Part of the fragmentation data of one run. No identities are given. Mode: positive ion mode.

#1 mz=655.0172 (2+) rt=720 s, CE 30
strong (>30%): 110.0363 133.0859 177.1122 184.0444 193.0496 206.0576
medium (5-30%): 102.0676 149.0235 206.5593 237.0761

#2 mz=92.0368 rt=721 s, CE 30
strong (>30%): 52.0188 89.0019

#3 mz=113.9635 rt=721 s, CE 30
strong (>30%): 61.7215 97.4216 97.4283 104.9557
medium (5-30%): 61.4149

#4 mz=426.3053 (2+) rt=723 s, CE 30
strong (>30%): 101.0597
medium (5-30%): 409.2794
weak (<5%): 102.0629 117.0910 159.1018 177.1123 217.1437 410.2835 426.3087

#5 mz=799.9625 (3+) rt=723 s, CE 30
strong (>30%): 177.1123 184.0442 193.0497 206.0578 237.0761 281.1024 385.0921
medium (5-30%): 221.1387 302.0786 429.1185

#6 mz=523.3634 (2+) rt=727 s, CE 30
strong (>30%): 87.0442 89.0598 110.0364 117.0910 133.0860 206.0577
medium (5-30%): 73.0289 177.1118 184.0445 403.1564

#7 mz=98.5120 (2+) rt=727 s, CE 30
strong (>30%): 57.9354 72.9376 81.0701 87.0042
medium (5-30%): 56.9428 70.4976 79.0542 90.9473 113.9636 131.9743

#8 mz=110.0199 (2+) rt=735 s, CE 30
strong (>30%): 68.6473 97.4253
medium (5-30%): 62.7239 63.8960 82.5674 84.0652 95.6133

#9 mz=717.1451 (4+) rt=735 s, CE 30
strong (>30%): 206.0576 237.0760 302.0789 302.5805 385.0920
medium (5-30%): 206.5594 221.1387 429.1187 577.1343 621.1611

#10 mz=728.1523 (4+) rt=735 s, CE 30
strong (>30%): 206.0577 237.0760 302.0788 302.5807
medium (5-30%): 206.5594 221.1388 281.1022 385.0922 429.1182 577.1344

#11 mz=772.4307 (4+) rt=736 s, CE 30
strong (>30%): 221.1386 237.0760 302.0789 385.0920 429.1187
medium (5-30%): 281.1025 302.5807 399.1075 577.1348 621.1624

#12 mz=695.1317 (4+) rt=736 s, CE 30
strong (>30%): 193.0496 206.0576 302.0789 302.5806
medium (5-30%): 206.5593 221.1387 237.0761 385.0921 429.1184 577.1349

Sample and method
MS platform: Thermo Scientific Q Exactive Plus
